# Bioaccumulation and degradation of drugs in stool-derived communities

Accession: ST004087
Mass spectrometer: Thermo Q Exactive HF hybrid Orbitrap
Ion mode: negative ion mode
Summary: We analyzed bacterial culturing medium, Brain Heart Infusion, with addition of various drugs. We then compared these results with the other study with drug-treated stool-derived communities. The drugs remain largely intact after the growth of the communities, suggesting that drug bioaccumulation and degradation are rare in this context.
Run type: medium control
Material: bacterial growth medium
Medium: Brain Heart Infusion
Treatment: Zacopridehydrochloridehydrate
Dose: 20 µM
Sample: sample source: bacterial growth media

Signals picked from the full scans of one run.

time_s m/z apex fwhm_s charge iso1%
103 435.119 7.7e5 3 - -
103 386.132 3.5e5 7 - -
103 503.200 2.9e5 5 - -
103 572.259 2.4e5 3 - -
103 313.013 1.4e5 7 - -
103 445.159 1.3e5 3 - -
103 490.194 2.8e5 4 - -
103 292.083 2.6e5 5 - -
103 347.111 2.2e5 2 - -
103 146.045 2.2e5 34 - -
103 100.003 1.8e5 12 - -
103 299.016 1.7e5 13 - -
103 291.083 1.6e5 5 - -
103 267.010 1.3e5 16 - -
104 61.987 7.5e5 6 - -
104 263.071 5.8e5 5 - -
104 260.114 5.7e5 4 - -
104 335.111 3.6e5 2 - -
104 488.179 3.4e5 3 - -
104 471.185 2.9e5 3 - -
104 299.125 2.5e5 3 - -
104 349.127 2.3e5 2 - -
104 402.128 2.0e5 3 - -
104 296.125 1.7e5 6 - -
104 279.059 1.7e5 6 - -
104 198.088 1.4e6 5 1 12
104 188.002 1.2e6 5 1 8
104 541.173 1.1e6 3 1 22
104 78.023 8.7e5 5 - -
104 148.043 8.2e5 5 - -
104 476.179 7.7e5 3 - -
104 512.157 7.3e5 3 - -
104 329.135 7.0e5 4 - -
104 169.098 6.9e5 4 - -
104 567.196 6.7e5 3 1 27
104 262.039 4.7e5 5 - -
104 167.082 4.5e5 4 - -
104 273.146 3.9e5 8 - -
104 139.051 3.7e5 3 - -
104 317.978 3.3e5 5 - -
104 200.069 3.2e5 3 - -
104 244.130 2.7e5 3 - -
104 305.043 2.7e5 4 - -
104 201.034 2.6e5 4 - -
104 358.198 2.4e5 6 - -
104 475.159 2.2e5 3 - -
104 441.200 2.2e5 3 - -
104 349.076 2.2e5 6 - -
104 433.134 2.1e5 3 - -
104 313.650 2.0e5 2 - -
104 465.072 1.8e5 3 - -
104 310.997 1.8e5 5 - -
104 370.100 1.7e5 3 - -
104 310.552 1.7e5 4 - -
104 437.241 1.6e5 15 - -
104 91.004 1.6e5 5 - -
104 595.285 1.6e5 4 - -
104 500.179 1.6e5 2 - -
104 203.997 1.4e5 4 - -
104 184.043 1.4e5 3 - -
104 78.275 1.3e5 5 - -
104 191.049 9.4e5 4 - -
104 78.025 9.2e5 5 - -
104 155.082 7.3e5 3 - -
104 201.088 6.4e5 5 - -
104 298.997 6.4e5 4 - -
104 399.152 5.6e5 3 - -
104 383.132 4.6e5 6 - -
104 350.051 3.7e5 4 - -
104 408.116 3.7e5 5 - -
104 330.089 2.8e5 3 - -
104 453.072 2.6e5 2 - -
104 413.168 2.2e5 3 - -
104 252.088 2.1e5 6 - -
104 107.035 1.8e5 3 - -
104 331.022 1.7e5 3 - -
104 78.274 1.6e5 5 - -
104 116.544 1.6e5 3 - -
104 232.931 1.5e5 4 - -
104 290.034 1.4e5 4 - -
105 458.146 6.4e5 3 - -
105 136.991 5.0e5 4 - -
105 474.094 3.2e5 3 - -
105 411.152 3.0e5 3 - -
105 364.067 2.9e5 3 - -
105 540.177 2.9e5 3 - -
105 421.135 2.7e5 3 - -
105 116.542 1.8e5 3 - -
105 263.104 1.8e5 5 - -
105 328.152 1.7e5 6 - -
105 269.114 1.6e5 6 - -
105 617.229 1.6e5 7 - -
105 249.055 1.5e6 4 - -
105 281.088 1.2e6 7 1 17
105 366.014 6.4e5 6 - -
105 411.225 5.4e5 5 - -
105 267.060 3.5e5 4 - -
105 204.981 2.9e5 4 - -
105 127.050 1.9e5 5 - -
105 312.995 1.9e5 5 - -
105 80.964 1.4e5 3 - -
106 425.241 1.2e6 9 1 26
106 291.099 9.5e5 3 - -
106 321.109 8.6e5 2 - -
106 526.227 3.5e5 3 - -
106 211.028 2.4e5 4 - -
106 247.039 2.1e5 3 - -
106 425.143 1.9e5 5 - -
106 235.082 1.9e5 7 - -
106 132.029 1.9e5 4 - -
106 192.033 1.8e5 9 - -
106 368.183 1.8e5 5 - -
106 220.065 1.6e5 6 - -
106 404.088 1.6e5 2 - -
106 385.173 1.6e5 3 - -
106 407.017 1.6e5 3 - -
106 174.023 1.3e5 5 - -
106 358.145 3.8e5 4 - -
106 412.020 3.1e5 5 1 37
106 202.018 2.6e5 2 - -
106 190.072 2.5e5 3 - -
106 187.018 1.9e5 7 - -
106 167.001 1.5e5 3 - -
106 502.252 1.5e5 2 - -
107 75.008 8.3e5 2 - -
107 94.994 6.3e5 20 - -
107 354.106 5.0e5 6 - -
107 362.092 4.5e5 4 - -
107 428.143 1.9e5 4 - -
107 290.115 6.2e5 3 1 16
107 348.178 4.6e5 3 1 19
107 336.120 2.4e5 3 - -
107 360.178 2.4e5 3 - -
107 542.201 1.8e5 3 - -
107 405.115 1.5e5 2 - -
107 362.193 1.5e5 3 - -
107 333.094 1.3e5 3 - -
108 328.188 8.6e5 7 - -
108 356.122 5.8e5 5 - -
108 162.042 4.2e5 3 - -
108 338.110 2.2e5 3 - -
108 146.938 1.2e6 27 - -
108 204.051 2.0e5 3 - -
108 311.098 1.5e5 4 - -
108 318.045 1.4e5 3 - -
108 404.183 1.4e5 6 - -
109 186.113 9.3e5 6 - -
109 165.078 5.9e5 3 - -
109 309.101 3.0e5 2 - -
109 250.057 2.6e5 3 - -
109 350.143 2.1e5 3 - -
109 211.083 1.5e5 3 - -
109 294.028 2.4e5 3 - -
109 280.068 2.1e5 3 - -
109 184.074 2.1e5 3 - -
109 282.156 1.7e5 3 - -
110 224.114 6.6e5 3 1 7
110 319.078 5.7e5 4 1 12
110 245.078 5.2e5 4 1 11
110 241.083 5.2e5 8 1 11
110 254.125 2.0e5 3 - -
110 312.166 1.6e5 3 - -
110 263.088 1.4e5 3 - -
110 143.045 1.0e6 4 1 5
110 169.061 1.9e5 4 - -
110 173.104 1.4e5 9 - -
110 184.061 6.9e5 3 1 11
110 376.209 1.5e5 3 - -
111 313.114 4.1e5 3 - -
111 174.933 2.1e5 5 - -
111 197.056 1.8e5 6 - -
111 494.201 1.6e5 4 - -
111 68.995 8.4e5 7 - -
111 119.034 8.0e5 13 1 6
111 255.072 5.7e5 4 - -
111 275.039 4.6e5 3 - -
111 99.044 4.1e5 4 - -
111 261.088 2.8e5 3 - -
111 323.098 1.7e5 2 - -
111 298.055 1.5e5 3 - -
111 415.184 1.4e5 3 - -
112 745.358 7.3e5 5 1 54
112 215.049 3.2e5 3 - -
112 485.262 1.8e5 4 - -
112 154.061 1.7e5 3 - -
112 467.251 1.3e5 3 - -
112 200.056 3.5e5 3 - -
112 209.104 2.7e5 3 - -
113 600.250 1.5e6 8 1 31
113 389.157 7.3e5 6 1 18
113 229.119 4.6e5 10 1 13
113 455.167 1.5e5 5 - -
113 263.058 1.4e5 4 - -
113 229.065 1.3e5 3 - -
113 68.995 8.7e5 9 - -
113 348.133 3.4e5 4 1 16
113 375.152 3.2e5 3 - -
113 376.224 1.5e5 3 - -
113 437.157 1.4e5 3 - -
113 311.081 1.3e5 4 - -
